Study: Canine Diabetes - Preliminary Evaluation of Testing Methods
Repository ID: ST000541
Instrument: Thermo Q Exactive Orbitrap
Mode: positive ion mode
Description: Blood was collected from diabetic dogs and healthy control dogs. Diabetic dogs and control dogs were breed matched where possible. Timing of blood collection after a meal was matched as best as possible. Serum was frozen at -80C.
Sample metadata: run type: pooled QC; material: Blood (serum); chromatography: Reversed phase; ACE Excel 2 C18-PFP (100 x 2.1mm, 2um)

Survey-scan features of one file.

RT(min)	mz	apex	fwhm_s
16.75	91.008	3.1e5	2
16.76	111.051	3.0e5	15
16.76	81.045	2.4e5	4
16.76	84.064	7.5e5	2
16.76	143.958	2.6e5	209
16.78	116.524	1.1e5	11
16.79	89.507	3.5e5	1
16.79	89.008	3.1e5	10
16.79	81.520	1.7e5	2
16.79	409.247	1.1e5	14
16.79	139.988	6.8e5	237
16.79	89.507	3.7e5	3
16.79	91.008	3.3e5	4
16.79	70.991	1.8e5	5
16.80	812.609	7.7e5	96
16.80	408.249	2.0e5	31
16.80	183.010	1.1e5	29
16.80	820.618	9.0e4	17
16.80	143.081	2.8e5	119
16.80	109.022	2.8e5	31
16.80	421.257	1.2e5	33
16.80	81.520	1.6e5	1
16.80	111.987	1.2e5	11
16.80	102.091	1.2e5	33
16.80	114.518	1.0e5	7
16.81	89.507	3.4e5	2
16.81	92.503	2.9e5	3
16.82	770.589	1.4e5	10
16.82	92.006	1.0e5	3
16.82	754.574	9.7e4	14
16.82	425.766	9.5e4	9
16.82	130.533	9.7e4	14
16.83	81.520	1.7e5	1
16.84	93.503	9.3e4	8
16.84	125.082	5.7e5	117
16.84	123.091	4.4e5	23
16.84	84.058	1.6e5	25
16.84	139.098	1.4e5	19
16.84	212.118	9.2e4	5
16.84	746.565	1.1e5	32
16.85	134.032	1.8e5	21
16.85	761.585	4.6e5	157
16.85	145.985	2.2e5	28
16.85	407.747	3.9e5	38
16.85	92.503	2.6e5	3
16.86	152.046	1.7e5	16
16.86	141.528	1.5e5	28
16.86	92.006	1.1e5	8
16.86	81.520	1.7e5	2
16.86	71.060	1.6e5	27
16.86	421.762	2.1e5	48
16.86	70.991	1.7e5	1
16.86	111.142	9.8e4	1
16.87	89.507	3.6e5	3
16.88	134.530	3.5e5	25
16.88	103.955	1.9e5	29
16.88	81.520	1.7e5	1
16.88	406.744	9.7e4	26
16.88	769.597	4.9e5	32
16.88	91.008	3.1e5	5
16.89	104.107	1.2e5	8
16.89	813.615	3.1e5	46
16.89	81.045	3.0e5	9
16.89	110.990	2.9e5	11
16.89	83.040	9.0e4	7
16.89	227.015	1.4e5	23
16.89	72.081	1.1e5	24
16.90	70.991	1.7e5	3
16.90	165.113	4.2e5	119
16.90	145.954	1.1e5	108
16.91	89.507	3.2e5	3
16.91	114.518	8.9e4	5
16.91	92.503	2.3e5	1
16.91	102.066	1.7e5	18
16.91	177.113	1.3e5	96
16.91	138.541	1.1e5	12
16.92	94.065	2.1e5	20
16.92	248.170	1.9e5	65
16.92	822.599	1.0e5	14
16.92	85.076	2.8e5	1
16.92	81.520	1.8e5	3
16.92	174.956	1.0e5	113
16.93	408.746	2.2e5	34
16.93	773.586	1.3e5	21
16.93	367.335	1.1e5	11
16.93	215.983	1.5e5	19
16.93	181.014	2.6e5	39
16.94	230.139	1.1e5	26
16.94	131.573	9.5e4	7
16.94	111.051	2.6e5	6
16.94	182.022	1.7e5	25
16.95	108.081	2.6e5	19
16.95	137.107	1.5e5	16
16.95	162.102	1.2e5	6
16.95	83.080	9.3e4	7
16.95	102.074	3.7e5	27
16.95	81.045	3.3e5	3
16.95	111.066	2.0e5	15
16.95	770.593	1.4e5	5
16.95	160.087	9.8e4	3
16.96	89.507	3.6e5	3
16.96	112.050	1.3e5	4
16.96	81.520	1.7e5	1
16.96	762.590	1.3e5	57
16.96	230.004	1.3e5	18
16.97	422.264	9.8e4	2
16.97	353.218	1.1e5	26
16.97	70.991	1.6e5	4
16.98	119.081	1.5e5	17
16.98	140.068	1.4e5	20
16.98	187.983	1.4e5	85
16.98	91.008	3.2e5	2
16.98	92.503	2.7e5	5
16.98	772.583	2.5e5	53
16.98	110.023	1.9e5	3
16.98	106.046	1.4e5	16
16.98	74.096	1.1e5	21
16.98	91.005	1.2e5	2
16.99	270.315	1.8e5	3
16.99	90.977	1.7e5	29
16.99	83.040	9.4e4	8
16.99	133.076	1.6e5	9
16.99	114.091	1.0e5	28
17.00	122.096	2.4e5	20
17.00	111.049	1.7e5	2
17.00	804.550	1.2e5	8
17.00	94.040	1.0e5	6
17.00	92.006	9.3e4	2
17.00	89.008	2.7e5	4
17.00	111.987	1.1e5	4
17.00	780.550	7.1e5	20
17.00	91.008	3.1e5	1
17.00	110.990	2.8e5	4
17.00	742.576	1.1e5	11
17.00	131.494	9.9e4	4
17.00	412.757	9.5e4	1
17.00	330.203	9.3e4	23
17.01	160.074	4.6e5	3
17.01	97.052	3.5e5	2
17.01	154.097	3.3e5	4
17.01	175.098	2.1e5	2
17.01	165.077	2.0e5	5
17.01	169.084	1.7e5	2
17.01	127.086	1.5e5	2
17.01	112.087	1.4e5	4
17.01	188.093	1.2e5	4
17.01	86.060	1.2e5	4
17.01	76.039	1.0e5	2
17.01	181.084	9.1e4	1
17.02	82.048	4.3e5	1
17.02	181.108	2.4e5	4
17.02	83.080	9.1e4	4
17.02	74.060	7.7e5	64
17.02	72.044	5.1e5	4
17.02	147.066	2.3e5	5
17.02	146.071	1.1e5	4
17.02	110.084	1.1e5	3
17.03	114.068	2.4e5	3
17.03	141.079	1.2e5	3
17.03	164.081	9.3e4	4
17.03	152.082	5.0e5	5
17.03	84.044	3.5e5	5
17.03	200.093	3.2e5	5
17.03	109.040	2.3e5	5
17.03	72.068	1.3e5	4
17.03	193.103	1.2e5	4
17.03	108.056	6.9e5	7
17.03	159.066	3.0e5	6
17.03	135.067	2.8e5	3
17.03	178.085	2.5e5	4
17.03	119.060	2.5e5	7
17.03	150.102	1.2e5	19
17.04	138.102	4.3e5	5
17.04	162.090	2.9e5	5
17.04	150.090	1.9e5	4
17.04	141.066	1.7e5	4
17.04	100.052	2.0e5	4
17.04	165.089	6.4e5	4
17.04	136.050	3.6e5	4
17.04	191.092	2.8e5	4
17.04	97.063	1.6e5	6
17.05	206.116	7.6e5	5
17.05	109.063	4.6e5	6
17.05	215.116	3.6e5	5
17.05	194.116	3.4e5	3
17.05	80.050	2.0e5	5
17.05	112.050	1.7e5	6
17.05	161.094	1.5e5	3
17.05	151.098	1.5e5	7
17.05	129.065	1.3e5	4
17.05	164.106	1.1e5	2
17.05	229.132	6.2e5	6
17.05	150.066	2.1e5	13
17.05	173.082	1.7e5	6
17.05	79.042	1.7e5	5
17.05	199.085	1.2e5	4
17.05	108.100	9.3e4	2
17.05	189.113	3.8e5	6
17.05	166.085	2.6e5	5
17.05	137.094	2.2e5	7
17.05	93.044	1.8e5	2
17.06	164.101	1.9e5	8
17.06	139.069	1.3e5	4
17.06	195.174	9.9e4	5
17.06	82.042	1.7e5	3
17.06	193.158	1.1e5	6
17.06	106.040	1.1e5	6
17.07	220.119	7.4e5	7
17.07	137.082	5.6e5	8
17.07	122.047	2.1e5	5
17.07	180.089	1.7e5	8
17.07	175.086	1.5e5	5
17.07	177.102	1.8e5	8
17.07	135.117	1.3e5	7
17.07	85.052	9.4e4	6
17.07	115.050	2.5e5	7
17.08	243.135	7.1e5	6
17.08	188.105	6.1e5	6
17.08	225.098	1.6e5	7
17.08	148.082	1.1e5	5
17.08	108.097	1.7e5	5
17.08	150.098	1.2e5	5
17.08	120.068	9.5e4	5
17.09	134.066	5.5e5	6
17.09	106.052	2.0e5	7
17.10	124.076	3.5e5	7
17.10	190.108	5.6e5	6
17.11	148.074	2.1e5	8
17.11	97.040	1.9e5	8
17.11	109.065	1.9e5	3
17.11	168.089	1.5e5	6
17.11	127.111	1.5e5	7
17.11	113.096	1.3e5	10
17.11	248.114	1.2e5	6
17.11	134.060	1.2e5	5
17.11	95.085	1.3e5	9
17.11	166.061	2.4e5	6
17.11	85.065	1.0e5	7
17.12	203.112	4.9e5	7
17.12	244.138	9.0e4	4
17.12	109.101	1.7e5	10
17.13	150.079	3.9e5	11
17.13	166.108	1.5e5	7
17.13	207.087	1.0e5	8
17.14	122.059	3.6e5	13
17.17	161.136	9.3e4	5
17.18	135.039	1.3e5	2
17.20	175.098	1.4e5	8
17.21	95.056	5.9e5	10
17.21	136.076	4.0e5	11
17.21	123.043	1.4e5	3
17.21	84.056	5.8e5	2
17.21	108.064	4.3e5	5
17.21	162.079	3.8e5	10
17.21	91.029	2.5e5	8
17.24	135.037	1.8e5	8
17.26	84.068	5.7e5	7
17.26	85.052	9.1e4	3
17.27	135.118	9.4e4	5
17.32	152.082	2.9e5	6
17.32	135.121	1.1e5	3
17.32	86.024	1.3e5	4
17.39	91.029	1.1e5	2
17.41	86.024	1.9e5	4
17.46	86.024	2.6e5	2
17.48	86.024	2.7e5	2
